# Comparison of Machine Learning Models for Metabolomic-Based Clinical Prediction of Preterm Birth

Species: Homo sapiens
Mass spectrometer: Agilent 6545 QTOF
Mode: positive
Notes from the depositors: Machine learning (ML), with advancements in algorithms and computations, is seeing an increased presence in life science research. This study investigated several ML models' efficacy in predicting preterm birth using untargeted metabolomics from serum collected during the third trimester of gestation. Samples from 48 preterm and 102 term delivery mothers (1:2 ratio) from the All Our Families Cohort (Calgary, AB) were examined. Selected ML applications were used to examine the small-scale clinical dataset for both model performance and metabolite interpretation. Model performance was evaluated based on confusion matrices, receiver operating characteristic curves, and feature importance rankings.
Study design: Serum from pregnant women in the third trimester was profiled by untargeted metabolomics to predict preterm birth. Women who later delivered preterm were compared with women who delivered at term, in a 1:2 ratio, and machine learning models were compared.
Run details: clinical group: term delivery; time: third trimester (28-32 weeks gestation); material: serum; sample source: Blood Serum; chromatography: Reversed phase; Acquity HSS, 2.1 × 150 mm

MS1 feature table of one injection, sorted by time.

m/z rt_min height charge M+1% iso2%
275.125 4.84 1.1e3 - - -
886.010 4.84 1.0e3 - - -
151.075 4.84 8.0e2 - - -
655.334 4.84 6.7e2 - - -
172.133 4.84 5.4e2 - - -
123.081 4.85 1.4e3 - - -
538.809 4.85 1.4e3 - - -
958.574 4.85 1.3e3 - - -
941.544 4.85 1.2e3 2 91 -
819.164 4.85 7.8e2 - - -
894.512 4.85 7.4e2 - - -
949.548 4.85 7.2e2 - - -
527.818 4.85 6.7e2 2 83 -
183.101 4.85 6.4e2 - - -
893.516 4.85 6.1e2 - - -
698.905 4.85 6.1e2 - - -
140.547 4.85 5.4e2 - - -
180.045 4.85 5.2e2 - - -
297.180 4.86 3.7e3 1 19 -
788.465 4.86 1.9e3 - - -
950.548 4.86 1.2e3 1 56 -
483.275 4.86 1.1e3 2 62 -
455.262 4.86 6.8e2 - - -
753.939 4.86 6.1e2 1 65 -
837.484 4.86 5.8e2 - - -
902.020 4.86 5.1e2 2 117 -
225.110 4.86 2.1e3 1 15 -
201.112 4.86 1.6e3 - - -
225.073 4.86 1.3e3 - - -
997.078 4.86 7.5e2 - - -
317.156 4.87 1.8e3 - - -
472.284 4.87 7.7e2 - - -
263.125 4.87 5.7e2 - - -
809.972 4.87 5.2e2 2 106 -
149.552 4.87 5.1e2 - - -
957.572 4.87 2.2e3 - - -
461.293 4.87 1.1e3 2 68 -
263.086 4.87 5.5e2 - - -
837.985 4.87 5.3e2 - - -
945.565 4.88 1.8e3 1 23 -
207.099 4.88 8.8e2 - - -
754.439 4.88 7.4e2 - - -
124.534 4.88 5.1e2 - - -
846.506 4.88 3.3e3 1 44 -
281.185 4.88 5.8e2 - - -
973.063 4.88 5.4e2 - - -
472.785 4.88 5.3e2 - - -
997.580 4.89 1.0e3 2 67 -
372.224 4.89 8.7e2 - - -
227.089 4.89 8.5e2 - - -
733.423 4.89 6.7e2 - - -
352.165 4.89 3.4e3 1 20 -
181.084 4.89 1.4e3 - - -
315.134 4.89 1.4e3 - - -
809.472 4.89 7.4e2 - - -
360.174 4.89 6.4e2 - - -
162.089 4.89 5.5e2 - - -
288.158 4.89 5.4e2 - - -
948.551 4.89 5.4e2 - - -
153.055 4.90 2.8e3 - - -
254.138 4.90 1.3e3 - - -
594.844 4.90 9.7e2 - - -
703.413 4.90 9.3e2 - - -
899.533 4.91 1.1e3 1 72 -
516.827 4.91 8.9e2 - - -
140.107 4.91 7.8e2 - - -
865.506 4.91 6.8e2 - - -
893.018 4.91 5.2e2 - - -
239.125 4.92 1.6e3 - - -
233.079 4.92 1.6e3 - - -
539.311 4.92 1.2e3 - - -
949.053 4.92 5.6e2 - - -
649.877 4.92 1.5e3 2 74 -
483.287 4.92 9.8e2 - - -
182.088 4.92 6.5e2 - - -
199.094 4.93 2.2e3 - - -
221.078 4.93 9.9e2 - - -
865.005 4.93 6.4e2 - - -
517.328 4.93 5.3e2 - - -
243.120 4.93 1.8e3 - - -
657.369 4.93 1.0e3 1 43 -
199.131 4.93 8.1e2 - - -
486.189 4.93 7.9e2 2 60 -
706.415 4.93 7.1e2 - - -
505.162 4.93 5.3e2 - - -
340.178 4.94 1.8e3 2 23 -
435.219 4.94 9.8e2 - - -
971.371 4.94 8.1e2 1 46 -
572.360 4.94 7.2e2 - - -
636.371 4.94 6.9e2 - - -
920.539 4.94 6.2e2 1 85 -
383.195 4.95 2.5e3 1 22 -
594.344 4.95 1.5e3 - - -
345.187 4.95 7.1e2 - - -
627.894 4.95 6.4e2 - - -
178.086 4.95 6.3e2 - - -
705.412 4.96 1.6e3 - - -
490.321 4.96 9.5e2 - - -
358.185 4.96 6.5e2 - - -
123.080 4.96 5.6e2 - - -
583.351 4.96 5.6e2 - - -
183.101 4.96 9.5e2 - - -
109.064 4.96 8.0e2 - - -
329.156 4.97 7.2e2 - - -
169.086 4.97 7.1e2 - - -
238.143 4.97 6.0e2 - - -
921.039 4.97 5.5e2 - - -
263.125 4.97 3.1e3 1 12 -
572.862 4.97 5.4e2 - - -
465.266 4.98 3.2e3 1 20 -
140.094 4.98 2.5e3 - - -
414.201 4.98 7.9e2 - - -
761.448 4.98 1.5e3 2 46 -
140.596 4.98 5.5e2 - - -
165.089 4.99 1.8e3 - - -
179.064 5.00 8.7e2 - - -
211.130 5.00 6.7e2 - - -
271.115 5.00 1.5e3 - - -
814.481 5.00 7.5e2 - - -
207.099 5.01 8.9e2 - - -
760.945 5.02 1.3e3 - - -
873.015 5.02 8.2e2 - - -
691.413 5.02 7.2e2 - - -
694.418 5.02 6.0e2 - - -
816.480 5.03 1.6e3 1 53 -
109.101 5.03 1.3e3 - - -
221.114 5.03 1.2e3 - - -
705.912 5.03 1.1e3 - - -
219.063 5.03 7.6e2 - - -
372.225 5.03 6.2e2 - - -
712.419 5.03 5.9e2 - - -
858.505 5.03 5.8e2 1 59 -
175.073 5.03 8.0e2 - - -
701.392 5.03 5.8e2 - - -
362.189 5.04 1.8e3 2 33 -
361.182 5.04 1.8e3 - - -
235.094 5.04 1.6e3 - - -
816.980 5.04 1.5e3 1 27 -
279.120 5.04 1.1e3 - - -
227.125 5.04 8.8e2 - - -
105.033 5.04 8.4e2 - - -
111.080 5.04 7.8e2 - - -
114.091 5.05 8.0e2 - - -
153.090 5.05 5.5e2 - - -
257.099 5.05 5.2e2 - - -
872.013 5.06 1.3e3 2 128 -
215.127 5.06 5.5e2 - - -
802.479 5.07 6.5e2 - - -
247.094 5.07 2.1e3 - - -
927.548 5.07 1.6e3 2 87 -
244.108 5.07 6.3e2 - - -
879.521 5.07 6.1e2 - - -
873.514 5.07 5.4e2 1 52 -
539.303 5.08 1.9e3 1 26 -
199.094 5.08 1.7e3 - - -
983.582 5.08 1.7e3 - - -
263.086 5.08 6.9e2 - - -
386.273 5.08 5.8e2 - - -
479.245 5.08 7.7e2 - - -
201.112 5.08 7.1e2 - - -
935.550 5.08 5.2e2 1 81 -
223.094 5.09 1.6e3 - - -
149.552 5.09 9.0e2 - - -
267.994 5.09 7.4e2 - - -
747.438 5.09 5.7e2 - - -
969.570 5.09 5.5e2 - - -
392.232 5.09 1.7e3 - - -
299.145 5.09 6.8e2 - - -
823.486 5.09 6.5e2 1 77 -
509.292 5.10 1.8e3 1 22 -
124.557 5.10 1.1e3 - - -
984.082 5.10 8.4e2 - - -
279.084 5.10 2.5e3 1 13 -
177.088 5.10 1.3e3 - - -
159.536 5.10 1.1e3 - - -
233.114 5.10 7.8e2 - - -
768.454 5.10 6.1e2 - - -
389.213 5.10 5.1e2 - - -
335.137 5.11 1.4e3 - - -
199.131 5.11 1.3e3 - - -
145.070 5.11 1.2e3 - - -
251.185 5.12 2.2e3 - - -
232.985 5.12 2.0e3 - - -
983.080 5.12 1.1e3 - - -
287.125 5.12 6.6e2 - - -
384.203 5.12 1.2e3 2 35 -
189.089 5.12 8.9e2 - - -
935.054 5.12 5.3e2 - - -
287.146 5.13 1.1e3 - - -
984.580 5.13 5.8e2 - - -
207.063 5.13 3.0e3 - - -
211.094 5.13 9.5e2 - - -
483.292 5.14 6.8e2 - - -
300.216 5.15 7.6e2 - - -
594.360 5.15 5.5e2 - - -
109.101 5.16 2.1e3 - - -
251.089 5.16 7.3e2 - - -
990.587 5.16 6.0e2 - - -
934.552 5.16 5.3e2 - - -
269.099 5.18 2.1e3 - - -
406.215 5.19 1.3e3 2 32 -
150.090 5.19 9.1e2 - - -
583.328 5.19 7.1e2 - - -
240.121 5.19 5.9e2 - - -
291.112 5.20 9.6e2 - - -
405.208 5.20 1.6e3 - - -
199.144 5.20 5.2e2 - - -
164.104 5.21 7.8e2 - - -
267.156 5.21 6.9e2 - - -
430.299 5.21 6.6e2 - - -
251.125 5.21 3.5e3 - - -
190.081 5.21 1.9e3 - - -
210.065 5.21 1.6e3 - - -
285.130 5.21 1.3e3 - - -
553.318 5.21 1.0e3 - - -
135.044 5.21 8.8e2 - - -
212.062 5.21 7.1e2 - - -
263.125 5.22 7.9e2 - - -
386.137 5.22 6.8e2 - - -
996.589 5.22 5.7e2 - - -
207.099 5.23 2.0e3 - - -
128.026 5.23 5.1e2 - - -
123.057 5.24 7.2e2 - - -
295.202 5.24 5.9e2 - - -
312.144 5.24 5.2e2 - - -
338.077 5.25 1.2e3 - - -
194.117 5.25 6.7e2 - - -
316.096 5.25 5.1e2 - - -
728.749 5.25 1.3e3 1 30 -
207.159 5.26 7.7e2 - - -
725.744 5.26 2.5e3 2 60 -
205.083 5.26 1.6e3 - - -
283.114 5.26 1.2e3 - - -
736.733 5.26 1.0e3 2 74 -
725.242 5.26 7.1e2 - - -
739.740 5.26 6.0e2 2 66 -
316.172 5.26 5.8e2 - - -
491.491 5.27 6.9e2 - - -
731.757 5.28 1.1e3 2 80 -
729.248 5.28 9.1e2 - - -
295.151 5.28 7.3e2 - - -
428.229 5.28 7.2e2 - - -
279.120 5.29 1.6e3 - - -
243.120 5.30 5.9e2 - - -
386.240 5.30 5.8e2 - - -
206.115 5.30 5.6e2 - - -
231.158 5.30 1.6e3 - - -
343.172 5.30 1.5e3 - - -
208.130 5.30 1.1e3 - - -
597.344 5.31 6.1e2 - - -
329.156 5.31 9.2e2 - - -
253.104 5.32 1.1e3 - - -
449.234 5.33 1.4e3 - - -
287.125 5.33 1.1e3 - - -
267.156 5.34 1.8e3 1 21 -
450.241 5.34 9.2e2 2 40 -
474.326 5.34 5.6e2 - - -
223.093 5.35 2.6e3 1 14 -
231.023 5.35 1.2e3 - - -
321.130 5.35 1.2e3 - - -
221.114 5.36 7.6e2 - - -
227.125 5.36 2.8e3 - - -
325.124 5.37 1.2e3 - - -
293.135 5.37 5.9e2 - - -
209.048 5.39 6.6e2 - - -
163.073 5.39 5.4e2 - - -
215.065 5.40 1.5e3 - - -
153.091 5.40 7.7e2 - - -
305.135 5.40 5.4e2 - - -
285.130 5.41 2.8e3 1 12 -
218.211 5.41 2.0e3 - - -
272.185 5.41 1.2e3 - - -
207.099 5.41 1.1e3 - - -
311.145 5.41 9.4e2 - - -
219.099 5.41 2.8e3 1 16 -
472.256 5.41 6.1e2 - - -
197.117 5.42 9.5e2 - - -
619.750 5.42 2.7e3 2 58 -
638.724 5.43 2.8e3 2 60 -
197.078 5.43 1.6e3 - - -
630.741 5.43 1.2e3 2 71 -
646.709 5.44 7.3e2 2 66 -
127.538 5.44 6.6e2 - - -
331.171 5.44 7.5e2 - - -
255.181 5.44 5.8e2 - - -
523.308 5.45 3.5e3 1 20 -
286.200 5.45 2.6e3 1 18 -
247.086 5.45 1.2e3 - - -
209.114 5.45 1.0e3 - - -
493.260 5.45 9.5e2 - - -
107.070 5.45 9.3e2 - - -
121.557 5.46 7.5e2 - - -
101.043 5.46 7.2e2 - - -
221.078 5.46 6.2e2 - - -
145.017 5.46 5.3e2 - - -
425.300 5.46 1.3e3 - - -
359.203 5.46 5.4e2 - - -
265.104 5.47 5.4e2 - - -
241.104 5.47 1.6e3 - - -
223.169 5.48 3.1e3 1 16 -
494.266 5.48 5.8e2 - - -
279.120 5.49 2.2e3 1 13 -
241.203 5.49 1.0e3 - - -
123.080 5.49 1.5e3 - - -
287.146 5.49 1.4e3 - - -
191.068 5.50 3.2e3 1 12 -
343.172 5.50 8.7e2 - - -
253.104 5.50 8.4e2 - - -
182.190 5.50 7.8e2 - - -
185.580 5.50 6.1e2 - - -
160.057 5.50 5.7e2 - - -
400.289 5.50 5.2e2 - - -
165.067 5.51 1.6e3 - - -
291.179 5.51 1.5e3 - - -
139.006 5.51 1.0e3 - - -
335.143 5.51 9.0e2 - - -
95.086 5.51 8.2e2 - - -
135.048 5.51 7.1e2 - - -
180.033 5.51 6.7e2 - - -
517.230 5.51 5.6e2 - - -
233.076 5.51 3.1e3 1 12 -
227.059 5.51 3.0e3 1 13 -
208.085 5.51 2.2e3 2 27 -
284.057 5.51 2.1e3 1 15 -
171.102 5.51 2.1e3 - - -
253.140 5.51 1.6e3 - - -
415.163 5.51 1.4e3 1 17 -
125.541 5.51 1.3e3 - - -
259.119 5.51 9.5e2 - - -
421.179 5.51 8.5e2 - - -
125.095 5.51 7.3e2 - - -
268.085 5.51 6.9e2 - - -
214.143 5.51 5.4e2 - - -
406.248 5.52 1.7e3 1 19 -
227.125 5.52 1.4e3 - - -
283.050 5.52 6.8e2 - - -
223.130 5.52 1.5e3 - - -
230.098 5.53 7.3e2 - - -
345.187 5.53 5.5e2 - - -
233.138 5.53 2.2e3 - - -
375.198 5.53 1.1e3 - - -
567.333 5.54 2.3e3 1 25 -
277.102 5.54 1.9e3 - - -
156.560 5.54 1.8e3 - - -
537.287 5.55 6.7e2 - - -
271.087 5.55 5.3e2 - - -
212.201 5.57 1.6e3 - - -
101.060 5.57 8.6e2 - - -
241.104 5.58 1.5e3 - - -
235.154 5.58 8.9e2 - - -
202.017 5.58 8.4e2 - - -
269.136 5.58 1.3e3 - - -
283.151 5.58 1.1e3 - - -
160.991 5.58 1.1e3 - - -
217.990 5.58 1.1e3 - - -
179.002 5.58 7.5e2 - - -
280.154 5.59 5.2e2 - - -
239.125 5.60 1.1e3 - - -
197.115 5.60 1.1e3 - - -
331.151 5.61 1.5e3 - - -
249.109 5.61 2.4e3 1 16 -
611.360 5.62 1.4e3 1 24 -
281.099 5.62 1.3e3 - - -
271.115 5.62 9.5e2 - - -
156.068 5.62 7.5e2 - - -
444.315 5.62 7.0e2 - - -
208.130 5.62 5.3e2 - - -
221.078 5.63 2.5e3 1 11 -
238.141 5.63 1.7e3 - - -
237.109 5.63 1.6e3 - - -
315.156 5.63 1.6e3 - - -
205.083 5.63 1.1e3 - - -
235.092 5.63 1.1e3 - - -
285.066 5.63 7.5e2 - - -
465.200 5.63 7.4e2 - - -
109.101 5.63 6.6e2 - - -
211.099 5.63 5.1e2 - - -
213.110 5.63 3.4e3 1 12 -
305.161 5.63 2.6e3 2 32 -
191.128 5.63 2.4e3 - - -
218.087 5.63 9.3e2 - - -
71.086 5.63 9.1e2 - - -
117.091 5.63 5.8e2 - - -
291.051 5.63 5.2e2 - - -
188.000 5.64 3.2e3 - - -
99.080 5.64 1.8e3 - - -
172.028 5.64 1.3e3 - - -
403.229 5.64 6.6e2 - - -
292.070 5.65 1.3e3 - - -
217.082 5.65 1.1e3 - - -
161.064 5.65 9.2e2 - - -
265.141 5.65 5.7e2 - - -
136.055 5.65 5.7e2 - - -
581.312 5.65 5.2e2 - - -
186.221 5.66 8.9e2 - - -
273.120 5.67 7.1e2 - - -
188.107 5.67 6.6e2 - - -
275.100 5.67 5.8e2 - - -
234.112 5.67 2.3e3 - - -
299.145 5.67 1.8e3 - - -
